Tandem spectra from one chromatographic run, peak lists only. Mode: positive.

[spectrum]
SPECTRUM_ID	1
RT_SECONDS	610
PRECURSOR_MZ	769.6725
peak_mz,rel_int
148.9767,95
164.9852,145
179.0022,393
180.0049,109
180.9801,101
194.9946,375
196.9756,102
196.9835,82
197.0134,183
198.9928,166
210.9914,154
213.0071,551
214.9883,203
229.0035,452
230.0000,131
230.9957,114
232.9948,135
247.0128,100
247.0527,81
248.0160,98
265.0728,95
267.0889,183
281.1102,99
435.2819,155
449.2839,109
517.3937,134
689.4810,77
769.6700,999

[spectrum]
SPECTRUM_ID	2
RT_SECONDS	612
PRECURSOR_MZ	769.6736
peak_mz,rel_int
163.1511,74
164.9827,204
179.0024,141
180.9795,124
194.9954,457
197.0097,310
198.9942,180
210.9921,137
213.0060,259
214.9861,285
216.9845,77
229.0021,417
230.0019,150
230.9997,121
247.0103,229
250.0866,96
267.0924,141
281.1056,128
283.0829,71
284.0814,95
297.0964,78
299.0832,71
435.2747,121
436.2727,74
437.2869,108
449.2886,114
685.0459,74
769.6740,999

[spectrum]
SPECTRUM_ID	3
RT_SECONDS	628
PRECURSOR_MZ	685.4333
peak_mz,rel_int
125.1261,45
233.1707,43
292.1017,41
299.3043,59
307.0856,51
332.9991,42
355.0795,61
376.1586,53
377.9497,49
379.3307,37
380.3070,37
383.1345,38
473.0591,54
481.6806,56
495.2875,54
497.3006,38
517.0766,38
568.9922,42
609.3842,52
611.4766,51
665.4460,38
675.3921,37
679.4641,37
683.1898,52
683.3132,45
683.4392,52
683.4889,67
685.4328,999

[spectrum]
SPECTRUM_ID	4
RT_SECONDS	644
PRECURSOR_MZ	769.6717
peak_mz,rel_int
97.9660,84
101.0976,94
110.0942,94
164.9887,84
179.0020,269
180.9810,130
194.9983,211
197.0125,257
198.0138,135
198.9902,248
210.0107,89
210.9906,148
213.0074,184
214.9855,165
215.9902,83
229.0023,506
230.0080,88
234.9865,88
248.9938,147
267.0949,135
283.0939,98
309.2807,96
435.2785,159
449.2845,100
630.4690,84
737.4874,89
767.5048,94
769.6719,999

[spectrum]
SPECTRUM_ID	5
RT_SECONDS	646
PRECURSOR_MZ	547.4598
peak_mz,rel_int
78.9486,749
101.0706,662
124.0234,652
133.0623,489
167.9959,478
169.0954,391
176.9845,391
213.1365,478
227.2140,576
235.0139,684
249.1131,500
270.1832,510
294.0348,706
300.1992,608
308.8754,467
321.1641,576
328.2207,467
367.2098,445
390.9800,554
425.3188,695
429.2884,423
463.1882,521
481.2620,402
502.4406,619
504.3050,413
508.3353,434
545.4025,999
545.4800,782

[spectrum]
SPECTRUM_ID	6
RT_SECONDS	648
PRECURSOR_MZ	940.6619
peak_mz,rel_int
101.0956,299
115.0784,163
115.1111,399
117.0895,564
173.1532,999
174.1555,150
175.1346,348
185.1336,659
214.1566,352
231.1952,177
233.1745,252
244.1665,138
247.1670,138
272.1955,268
273.1900,138
289.2392,193
291.2150,258
298.7407,144
302.2187,232
330.7395,136
379.2592,134
399.7711,136
422.2741,134
492.6589,136
530.6859,147
564.0527,144
844.5921,193
853.5720,142

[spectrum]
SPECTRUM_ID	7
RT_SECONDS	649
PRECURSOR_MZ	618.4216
peak_mz,rel_int
147.0757,640
165.0914,292
167.9959,303
195.0029,281
204.9794,314
208.9317,303
208.9662,281
209.9703,309
227.9427,314
267.9429,326
288.9302,331
290.9318,292
331.9487,292
332.9464,410
336.9521,303
351.9530,354
353.9544,326
393.9739,589
413.9733,971
431.3584,286
456.0240,314
457.9782,561
477.9862,999
494.0141,320
519.9872,365
539.2377,460
557.4854,292
560.0228,348

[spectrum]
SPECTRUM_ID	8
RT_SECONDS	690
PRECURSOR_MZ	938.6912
peak_mz,rel_int
101.0957,166
108.0885,136
115.1110,280
117.0911,399
117.1176,176
173.1530,999
175.1312,255
185.1346,329
186.1260,133
214.1570,197
215.1416,178
231.1966,466
233.1764,282
243.1749,264
247.1660,142
255.1628,138
261.2061,131
301.2174,324
305.2175,138
311.2244,138
330.2265,129
331.2532,162
344.2368,235
400.7497,133
427.3083,149
545.3610,136
552.3768,140
579.9467,138

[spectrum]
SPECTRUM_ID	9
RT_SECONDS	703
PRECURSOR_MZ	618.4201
peak_mz,rel_int
89.0620,522
93.0684,596
102.0573,605
119.0531,568
165.1072,532
195.1251,467
204.9796,385
247.2037,825
265.0839,477
267.9398,394
269.9350,403
289.9585,385
290.0194,504
291.2327,458
293.9910,385
306.0902,541
331.9554,999
352.9514,504
395.9644,550
455.9917,641
456.0412,412
475.9867,412
477.9771,798
483.2791,477
504.2069,440
540.0029,568
558.0275,422
615.9239,678

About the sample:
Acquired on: maXis
This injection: run type: standard; dose: 10nM; method: maXis, positive mode; material: 137 standards mixture
Dataset: 137 Standards maXis No Background Positive
